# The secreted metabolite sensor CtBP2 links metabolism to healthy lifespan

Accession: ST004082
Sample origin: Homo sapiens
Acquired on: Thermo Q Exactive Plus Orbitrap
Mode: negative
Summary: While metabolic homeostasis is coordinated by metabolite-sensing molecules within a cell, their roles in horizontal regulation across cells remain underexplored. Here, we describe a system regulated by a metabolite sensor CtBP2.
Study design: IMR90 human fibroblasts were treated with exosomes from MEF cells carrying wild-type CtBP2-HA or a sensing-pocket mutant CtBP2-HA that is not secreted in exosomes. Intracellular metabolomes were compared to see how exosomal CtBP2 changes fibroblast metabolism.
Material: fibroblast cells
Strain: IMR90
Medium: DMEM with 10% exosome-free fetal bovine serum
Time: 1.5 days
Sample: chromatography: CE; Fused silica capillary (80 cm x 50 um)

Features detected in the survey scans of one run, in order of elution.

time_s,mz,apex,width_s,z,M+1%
289,327.093,1.3e5,2,-,-
289,331.124,1.3e5,2,-,-
289,373.099,1.3e5,2,-,-
289,313.077,1.3e5,2,-,-
289,219.014,1.2e5,2,-,-
289,407.140,1.2e5,4,-,-
289,345.104,1.2e5,5,-,-
289,405.125,1.2e5,4,-,-
289,177.004,1.1e5,2,-,-
289,343.088,1.1e5,2,-,-
289,215.020,1.1e5,2,-,-
289,115.999,1.1e5,2,-,-
289,154.998,1.1e5,2,-,-
289,118.014,1.0e5,2,-,-
289,97.029,1.0e5,2,-,-
289,207.015,1.0e5,2,-,-
289,377.130,9.7e4,4,-,-
289,179.020,9.6e4,2,-,-
289,301.114,9.1e4,4,-,-
289,111.009,8.9e4,2,-,-
289,403.109,8.9e4,6,-,-
289,261.025,8.9e4,2,-,-
289,311.098,8.0e4,4,-,-
289,114.056,7.7e4,3,-,-
289,419.140,7.7e4,4,-,-
289,539.182,7.5e4,2,-,-
289,269.051,7.4e4,2,-,-
289,449.151,7.2e4,2,-,-
289,303.093,6.9e4,4,-,-
289,523.187,6.6e4,2,-,-
289,132.030,6.4e4,2,-,-
289,329.072,6.3e4,2,-,-
289,313.114,6.1e4,8,-,-
289,541.198,5.8e4,2,-,-
289,431.104,5.7e4,2,-,-
289,283.103,5.7e4,2,-,-
289,505.177,5.5e4,3,-,-
289,433.119,5.5e4,2,-,-
289,521.172,5.3e4,3,-,-
289,443.104,5.3e4,2,-,-
289,158.009,5.1e4,2,-,-
289,447.135,5.0e4,3,-,-
289,309.119,4.8e4,2,-,-
289,503.161,4.8e4,4,-,-
289,519.156,4.8e4,3,-,-
289,319.030,4.7e4,2,-,-
289,535.151,4.6e4,3,-,-
289,401.130,4.5e4,4,-,-
289,445.120,4.5e4,7,-,-
289,374.130,4.5e4,2,-,-
289,312.093,3.6e4,4,-,-
289,295.103,3.6e4,2,-,-
289,433.156,3.5e4,3,-,-
289,335.098,3.3e4,3,-,-
289,411.114,3.3e4,3,-,-
289,71.910,3.1e4,3,-,-
289,489.182,3.1e4,2,-,-
289,537.167,3.0e4,3,-,-
289,291.108,2.7e4,2,-,-
289,255.072,3.2e5,4,1,10
289,237.061,1.4e5,7,-,-
289,209.067,1.2e5,4,-,-
289,297.082,1.0e5,3,-,-
289,387.114,1.0e5,3,-,-
289,267.072,1.0e5,4,-,-
289,389.130,1.0e5,4,-,-
289,391.146,9.7e4,3,-,-
289,341.072,8.6e4,2,-,-
289,193.072,8.3e4,2,-,-
289,369.104,7.5e4,3,-,-
289,385.099,7.4e4,2,-,-
289,253.093,6.9e4,2,-,-
289,281.088,6.7e4,3,-,-
289,393.161,6.6e4,2,-,-
289,417.125,6.5e4,3,-,-
289,327.129,6.1e4,2,-,-
289,415.109,5.2e4,8,-,-
289,435.135,5.1e4,3,-,-
289,353.109,4.9e4,7,-,-
289,431.140,4.8e4,3,-,-
289,371.119,4.7e4,5,-,-
289,373.135,4.6e4,4,-,-
289,475.130,4.6e4,3,-,-
289,399.078,4.3e4,3,-,-
289,487.167,4.1e4,2,-,-
289,399.114,4.0e4,3,-,-
289,427.109,3.9e4,7,-,-
289,403.145,3.8e4,3,-,-
289,501.146,3.6e4,3,-,-
289,491.161,3.4e4,2,-,-
289,365.109,3.3e4,3,-,-
289,383.119,3.3e4,3,-,-
289,385.135,2.8e4,3,-,-
289,451.166,2.8e4,3,-,-
290,461.151,2.4e4,3,-,-
290,317.109,9.8e4,5,-,-
291,347.119,5.8e4,4,-,-
291,279.048,3.3e5,3,-,-
291,181.076,3.0e5,2,-,-
291,256.104,2.5e5,3,-,-
291,299.062,2.2e5,2,-,-
291,423.171,1.8e5,2,-,-
291,181.095,1.4e5,3,-,-
291,181.075,1.3e5,3,-,-
291,114.056,1.2e5,2,-,-
291,178.048,5.8e4,4,-,-
291,329.072,5.6e4,2,-,-
292,209.030,7.5e4,6,-,-
292,353.036,5.3e4,6,-,-
292,350.073,5.2e4,4,-,-
292,391.109,4.6e4,3,-,-
292,232.010,4.4e4,4,-,-
292,220.010,4.2e4,3,-,-
292,368.083,3.8e4,3,-,-
292,342.104,3.5e4,5,-,-
292,499.130,2.7e4,7,-,-
292,191.020,3.1e5,5,-,-
292,72.993,2.5e5,4,-,-
292,233.030,1.7e5,5,-,-
292,187.025,1.7e5,5,-,-
292,203.020,1.7e5,5,-,-
292,249.025,1.5e5,7,-,-
292,263.041,1.5e5,6,-,-
292,291.036,1.3e5,2,-,-
292,305.051,1.2e5,4,-,-
292,245.030,1.2e5,4,-,-
292,261.025,1.2e5,6,-,-
292,171.030,1.1e5,4,-,-
292,102.020,1.1e5,4,-,-
292,201.040,1.0e5,4,-,-
292,72.009,1.0e5,3,-,-
292,351.057,1.0e5,4,-,-
292,293.051,1.0e5,5,-,-
292,229.035,9.8e4,4,-,-
292,333.046,9.7e4,2,-,-
292,275.041,9.7e4,4,-,-
292,303.036,9.2e4,4,-,-
292,130.014,8.9e4,4,-,-
292,319.030,8.7e4,3,-,-
292,349.041,8.3e4,2,-,-
292,160.025,8.1e4,5,-,-
292,114.020,7.5e4,3,-,-
292,307.030,7.4e4,7,-,-
292,144.030,7.3e4,3,-,-
292,204.015,7.2e4,7,-,-
292,86.025,6.9e4,4,-,-
292,206.030,6.7e4,5,-,-
292,176.020,6.6e4,5,-,-
292,337.041,6.6e4,5,-,-
292,126.020,6.4e4,5,-,-
292,188.020,6.3e4,5,-,-
292,331.030,6.1e4,2,-,-
292,367.051,6.1e4,5,-,-
292,172.025,5.9e4,4,-,-
292,365.036,5.9e4,2,-,-
292,393.067,5.8e4,3,-,-
292,375.057,5.8e4,4,-,-
292,218.030,5.7e4,6,-,-
292,391.052,5.7e4,4,-,-
292,96.960,5.5e4,3,-,-
292,248.041,5.4e4,3,-,-
292,379.051,5.3e4,5,-,-
292,260.041,5.3e4,2,-,-
292,234.025,5.1e4,5,-,-
292,128.035,5.0e4,7,-,-
292,347.025,5.0e4,2,-,-
292,232.046,5.0e4,3,-,-
292,162.041,4.9e4,4,-,-
292,315.036,4.9e4,5,-,-
292,332.062,4.8e4,3,-,-
292,302.052,4.7e4,2,-,-
292,169.051,4.7e4,4,-,-
292,225.040,4.7e4,4,-,-
292,304.031,4.6e4,4,-,-
292,246.062,4.5e4,5,-,-
292,405.067,4.4e4,4,-,-
292,377.036,4.4e4,4,-,-
292,409.062,4.4e4,5,-,-
292,100.004,4.4e4,2,-,-
292,98.025,4.4e4,3,-,-
292,292.031,4.2e4,4,-,-
292,318.046,3.9e4,3,-,-
292,348.057,3.9e4,2,-,-
292,453.088,3.8e4,4,-,-
292,391.088,3.7e4,3,-,-
292,407.046,3.5e4,5,-,-
292,288.036,3.5e4,4,-,-
292,176.033,3.4e4,5,-,-
292,336.057,3.4e4,5,-,-
293,147.030,3.1e5,5,-,-
293,193.035,3.0e5,6,-,-
293,85.029,2.6e5,4,-,-
293,131.035,2.5e5,5,-,-
293,223.046,2.5e5,7,-,-
293,207.051,2.5e5,4,-,-
293,205.035,2.4e5,5,-,-
293,71.014,2.2e5,4,-,-
293,145.051,2.1e5,2,-,-
293,321.082,2.0e5,2,-,-
293,127.040,2.0e5,3,-,-
